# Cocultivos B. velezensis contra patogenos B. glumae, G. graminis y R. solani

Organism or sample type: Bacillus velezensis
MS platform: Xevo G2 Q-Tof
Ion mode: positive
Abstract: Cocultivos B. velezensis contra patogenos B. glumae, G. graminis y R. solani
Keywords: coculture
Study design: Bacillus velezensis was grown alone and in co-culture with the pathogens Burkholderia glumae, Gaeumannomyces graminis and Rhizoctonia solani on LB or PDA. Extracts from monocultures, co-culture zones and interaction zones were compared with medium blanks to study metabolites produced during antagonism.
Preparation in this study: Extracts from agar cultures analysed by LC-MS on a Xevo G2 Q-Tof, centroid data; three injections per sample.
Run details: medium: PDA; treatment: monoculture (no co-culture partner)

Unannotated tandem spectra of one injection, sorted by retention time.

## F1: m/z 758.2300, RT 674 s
strong (>30%): 281.057 341.025 147.069 221.089
medium (5-30%): 326.972 149.049 282.058 207.037 342.027 267.005 415.045 283.055 355.078 73.049 324.993 265.024 343.022
weak (<5%): 327.972 225.050 299.069 222.091 148.070 268.987 209.014 416.045 208.037

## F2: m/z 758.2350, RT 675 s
strong (>30%): 281.057 341.025 147.069 221.090
medium (5-30%): 326.972 282.058 149.049 207.037 342.025 267.006 415.044 73.050 355.076 283.054 343.023
weak (<5%): 265.024 324.993 327.972 222.091 225.048 299.068 268.988 148.070 209.020 400.992 208.038 328.970 416.045 223.076 356.074

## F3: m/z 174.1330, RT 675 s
strong (>30%): 144.084 117.061 130.069 91.058 158.100
medium (5-30%): 118.068 143.077 145.089 115.058 132.084 106.068 131.075 159.107 127.057 77.042 128.058 89.042 142.076 103.058 141.071 116.060 119.077
weak (<5%): 146.098 168.083 174.133 90.049 93.061 105.071 154.069 110.051 122.058 102.049

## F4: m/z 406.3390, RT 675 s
strong (>30%): 153.023
medium (5-30%): 120.080 225.017 175.149 147.071 127.043 121.086 201.002 215.113 241.150 95.089 174.134 360.320 192.058 205.130 196.121 265.128 91.058 182.107 178.118 184.078 390.210 249.074 106.068 197.985 273.150 336.169 89.065 363.012 362.173 73.050 133.092 227.022 245.060 151.081 180.131

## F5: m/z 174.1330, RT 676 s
strong (>30%): 144.084 117.060 130.068 158.100 91.057
medium (5-30%): 118.066 143.077 132.084 145.090 115.057 77.041 106.067 159.105 127.056 131.073 103.057 119.074 90.049 128.063 129.077 174.135 89.042
weak (<5%): 156.087 102.045 92.061 142.071 146.093 104.055 167.084 133.089 117.143 80.053 116.065 141.074 110.052 168.088

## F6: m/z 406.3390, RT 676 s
strong (>30%): 153.021
medium (5-30%): 147.067 120.087 225.016 202.070 227.009 174.133 169.055 127.041 132.086 393.240 154.027 196.104 85.108 95.090 248.998 249.212
weak (<5%): 200.141 360.327 149.055 151.042 265.024 281.055 224.964 317.224 196.117 356.217 347.253 58.047 94.071 97.112 258.114 364.015 86.096 154.053 195.072

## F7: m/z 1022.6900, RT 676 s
strong (>30%): 370.264 227.181 352.254 328.193 441.278 483.351 199.185 201.128 671.444 229.124 86.100 465.341
medium (5-30%): 342.210 231.175 596.433 185.169 395.272 213.163 371.269 484.355 346.203 353.257 469.335 672.449 442.280 342.269 695.507 554.364 396.261 297.189 324.258 578.426 326.248 466.346 240.237 423.267

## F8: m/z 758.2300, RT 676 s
strong (>30%): 281.057 341.025 147.069
medium (5-30%): 221.090 326.974 282.058 149.049 207.037 267.005 342.025 415.046 355.077 283.055 73.050 324.992
weak (<5%): 265.025 343.021 327.972 299.067 268.987 222.091 209.020 148.070 416.044 225.047 400.993

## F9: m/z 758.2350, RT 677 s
strong (>30%): 281.057 341.025 147.070
medium (5-30%): 221.090 326.973 282.058 149.049 207.037 342.026 267.006 415.044 355.077 324.993 283.055 73.050
weak (<5%): 343.022 222.091 299.069 265.025 327.972 148.071 209.019 268.989 225.048 208.037 356.079 416.046 400.991

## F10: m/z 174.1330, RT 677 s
strong (>30%): 144.085 130.069 117.061 91.058 158.101 143.077
medium (5-30%): 132.086 106.068 115.058 145.089 131.073 118.068 103.059 128.062 77.042 159.106 127.057 93.064
weak (<5%): 79.055 89.042 105.072 119.072 104.055 94.068 157.092 141.072 107.075 174.133 142.078 146.093 116.066

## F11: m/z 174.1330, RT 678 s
strong (>30%): 144.084 117.061 130.069 158.100 91.057
medium (5-30%): 143.077 118.067 115.057 145.088 77.041 132.083 159.105 106.069 127.058 131.075 103.057 92.058 93.061 116.059
weak (<5%): 174.133 119.073 89.041 141.072 90.050 131.065 128.066 157.093 123.060 142.076 146.102 102.045 128.055 79.058

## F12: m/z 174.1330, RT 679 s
strong (>30%): 144.084 117.061 130.068 158.100
medium (5-30%): 143.076 91.057 118.068 145.088 115.058 132.084 131.074 159.104 128.057 127.058 106.069 89.041 103.059 116.062
weak (<5%): 90.049 142.069 174.132 157.091 105.073 133.088 141.074 129.058 102.048 146.098 119.075

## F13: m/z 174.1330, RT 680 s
strong (>30%): 144.084 130.069 158.100 117.062 91.057
medium (5-30%): 143.077 118.067 145.090 115.057 131.075 132.084 77.042 128.056 159.106 106.068 127.056 103.057 116.062 90.049
weak (<5%): 89.041 141.073 142.078 157.091 119.076 174.134 105.071

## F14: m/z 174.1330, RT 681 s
strong (>30%): 144.084 130.068 117.061 158.100
medium (5-30%): 91.057 143.077 118.068 115.057 145.090 132.084 159.106 131.074 106.068 127.058 77.041 103.058 128.059
weak (<5%): 90.050 116.059 89.042 141.075 146.096 119.072 142.069 105.071

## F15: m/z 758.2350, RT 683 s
strong (>30%): 281.057 341.024 147.070 221.090
medium (5-30%): 326.973 149.049 282.057 207.037 342.025 267.006 355.078 283.055 415.045 73.050
weak (<5%): 324.992 299.066 343.022 148.071 265.025 327.973 225.047 222.090 268.986 400.991 416.046 209.018 328.973

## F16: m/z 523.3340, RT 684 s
strong (>30%): 463.308 381.304
medium (5-30%): 523.337 464.314 365.274 403.291 382.307 404.294 201.132 174.129 181.049 265.256 109.106 375.145 159.067 199.184 329.143
weak (<5%): 324.348 227.055 366.273 403.259 454.359 383.307 116.056 247.246 175.131 163.153 297.150 242.082 305.262 295.239 229.122 149.139 377.151 121.101 135.122

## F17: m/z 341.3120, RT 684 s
strong (>30%): 95.089 83.089 71.090
medium (5-30%): 81.074 79.059 325.180 109.105 117.087 121.105 214.166 184.114 69.073 85.102 328.173 135.124 309.240 255.129 312.175 255.971 91.057 97.104 281.072 296.146 297.156 183.107 248.991 182.098 105.068 306.667 143.139 76.054 107.998 127.018 232.133 339.181 70.077

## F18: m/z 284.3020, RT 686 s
strong (>30%): 284.301
medium (5-30%): 116.111 72.047 102.095
weak (<5%): 130.126 100.078 144.143 85.104 114.093 95.088 117.116 88.079 103.097 81.072 158.160 87.070 106.089 57.073 83.092

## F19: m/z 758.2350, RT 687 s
strong (>30%): 281.057 341.025 147.070 221.089
medium (5-30%): 326.973 282.058 149.049 207.038 342.024 267.006 355.077 415.045 283.055 73.050 265.026 324.993
weak (<5%): 343.021 299.069 327.973 148.071 222.091 268.987 225.049 209.016 208.040 416.042 328.970

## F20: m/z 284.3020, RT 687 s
strong (>30%): 284.301
medium (5-30%): 116.111 102.095 72.048 130.127
weak (<5%): 100.079 144.143 114.095 117.114 71.088 85.104 87.073 95.088 88.078

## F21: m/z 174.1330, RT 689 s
strong (>30%): 144.084 130.068 117.062 158.101 91.058
medium (5-30%): 118.068 115.057 143.078 132.085 145.092 131.075 159.106 127.059 128.058 106.069 77.042 89.042 90.049 103.057
weak (<5%): 105.070 116.064 142.074 157.094 119.074 141.076 160.106 102.048 92.061

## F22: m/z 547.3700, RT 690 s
strong (>30%): 547.370 403.253
medium (5-30%): 345.210 404.256 361.206
weak (<5%): 346.213 405.257 303.162

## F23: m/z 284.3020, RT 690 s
strong (>30%): 284.301
medium (5-30%): 116.110 72.048 102.095
weak (<5%): 130.127 100.079 144.142 117.111 81.074 95.088 107.088 179.121 57.074 88.079 114.093 158.159 192.992

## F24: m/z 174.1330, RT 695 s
strong (>30%): 144.084 130.069 117.062 91.058 158.102
medium (5-30%): 118.068 143.078 132.083 115.058 128.057 127.057 159.106 145.090 77.043 90.050 106.068 141.067 103.060 131.076 157.093 89.043
weak (<5%): 93.061 156.087 146.092 104.060 92.064 107.073 105.074 123.062 51.022 116.054 159.095 142.066 169.093 119.072 146.062

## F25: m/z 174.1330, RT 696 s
strong (>30%): 144.084 130.070 117.060 91.057 158.101
medium (5-30%): 118.068 143.077 115.058 132.086 145.090 131.076 106.068 142.076 103.056 159.107 77.042 127.059 92.059 89.043 141.073 174.134
weak (<5%): 128.066 79.057 168.086 120.088 90.045 157.092 104.059 119.076 133.085 122.062

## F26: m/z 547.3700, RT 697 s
strong (>30%): 547.370 403.252
medium (5-30%): 345.210 404.257
weak (<5%): 361.203 346.212 174.133 298.352 187.076 303.165

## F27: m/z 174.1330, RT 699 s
strong (>30%): 144.085 130.069 117.063 158.101 91.057
medium (5-30%): 118.067 115.057 143.077 159.106 145.091 103.057 132.083 127.056 131.075 106.071 77.042 142.072 90.049 79.058 93.062 116.062
weak (<5%): 92.059 141.072 105.074 128.056 94.071 146.099 89.044 157.088 129.069 138.084 128.064 104.060 174.132 143.157 168.084

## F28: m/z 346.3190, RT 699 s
strong (>30%): 91.058 174.133
medium (5-30%): 132.085 144.086 159.108 158.101 92.061 145.092 118.069 175.136
weak (<5%): 117.061 317.206 146.099 134.099 131.078

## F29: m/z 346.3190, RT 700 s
strong (>30%): 174.132 91.058 132.084
medium (5-30%): 158.100 144.085 175.135 159.109 118.068 145.093 317.207 92.060
weak (<5%): 130.070 117.059 146.100 131.078 119.071 133.087

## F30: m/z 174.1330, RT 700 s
strong (>30%): 144.085 130.069 117.063 91.057 158.102
medium (5-30%): 115.057 143.077 118.068 132.084 159.108 145.091 106.070 77.043 127.056 131.076 119.073 103.058
weak (<5%): 168.082 141.074 93.061 90.046 174.134 89.042 105.074 128.065 79.058 142.065 129.073 131.063 92.063

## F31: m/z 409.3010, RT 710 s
strong (>30%): 409.299
medium (5-30%): 116.056 147.111 147.127 297.207 221.049 95.091 88.023 105.074 292.976 159.116 395.376 91.058 107.088 119.091 391.080 191.142
weak (<5%): 143.089 148.023 173.131 98.063 185.138 286.007 109.067 159.127 174.133 112.028 201.169 265.180 133.102 370.205 174.149 354.188 187.153 255.251 325.276

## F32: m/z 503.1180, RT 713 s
strong (>30%): 446.270 398.266 281.057 447.274 147.069
medium (5-30%): 399.269 265.026 326.974 88.025 116.055 149.047 282.059 431.247 214.160 327.974 266.029 248.992 283.049 448.270 371.239 117.058
weak (<5%): 73.049 174.135 250.977 221.090 328.198 328.965 414.306 469.288 313.237 273.147 148.073 198.134 402.200 369.226 175.134

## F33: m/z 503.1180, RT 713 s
strong (>30%): 446.268 398.267 281.059 447.269 147.069
medium (5-30%): 265.027 399.267 116.056 326.972 149.047 248.991 431.253 282.056 88.023 73.049 448.279 327.976 283.053 221.087 354.203 382.240 174.128 371.244 370.234 250.985 383.244 372.247 117.057 328.970
weak (<5%): 148.069 266.026 273.146 267.016 249.996 215.068 432.256

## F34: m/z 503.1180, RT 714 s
strong (>30%): 281.057 446.270 265.023 398.266 447.272 147.068 149.049
medium (5-30%): 326.975 73.050 116.058 248.993 266.028 399.264 88.024 282.056 283.057 327.968 284.055 174.134 448.271 267.027 150.045 148.067 360.169 221.094 282.074 273.147
weak (<5%): 469.300 356.211 207.032 200.064 328.954 197.138 356.236 191.011 460.958

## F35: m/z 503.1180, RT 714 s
strong (>30%): 281.057 398.267 446.267 147.069 265.028 399.270 174.131
medium (5-30%): 248.999 326.970 447.274 149.048 282.055 116.058 327.975 283.055 73.049 324.985 88.024 266.031 330.959 249.995 273.149 172.100 431.246 365.196 354.202 250.977 134.106
weak (<5%): 371.240 448.279 413.219 399.198 448.254 314.188 397.258 469.302

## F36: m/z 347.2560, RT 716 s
strong (>30%): 174.132 132.084
medium (5-30%): 158.101 144.084 175.135 317.207 347.254 118.068 159.107 145.091
weak (<5%): 117.060 130.070 331.223 134.099 146.100 133.087

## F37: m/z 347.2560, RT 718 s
strong (>30%): 174.132
medium (5-30%): 132.084 144.084 158.101 347.254 317.207 175.135 159.109 118.067 145.092
weak (<5%): 117.061 134.099 331.223 133.090 131.075 146.099 130.069 160.111

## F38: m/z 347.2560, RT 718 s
strong (>30%): 174.132 132.084
medium (5-30%): 158.100 159.107 144.084 175.135 347.255 118.068 145.093 317.207
weak (<5%): 117.061 134.100 146.101 331.225 130.070 133.088

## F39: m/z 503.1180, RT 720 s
strong (>30%): 281.056 147.068 326.972 265.024 149.049 282.054
medium (5-30%): 248.999 174.132 283.054 221.090 328.973 207.041 73.049 267.005 469.294 266.029 249.995 446.274 447.269
weak (<5%): 267.021 150.048 342.022 157.071 398.269 200.063 400.996 148.077 299.069 250.973 108.046 132.086 280.698 169.978 486.306 487.289 439.113

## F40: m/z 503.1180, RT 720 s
strong (>30%): 281.056 147.070 265.027 326.971 149.050
medium (5-30%): 282.062 174.133 283.056 266.027 73.053 327.974 131.035 328.973 248.992 447.388
weak (<5%): 411.288 396.259 222.083 136.065 207.040 221.086 299.070 213.046 412.290 161.098 397.277 83.040 148.071 250.981 414.147 270.246 342.028 382.242 144.083 249.996 125.073
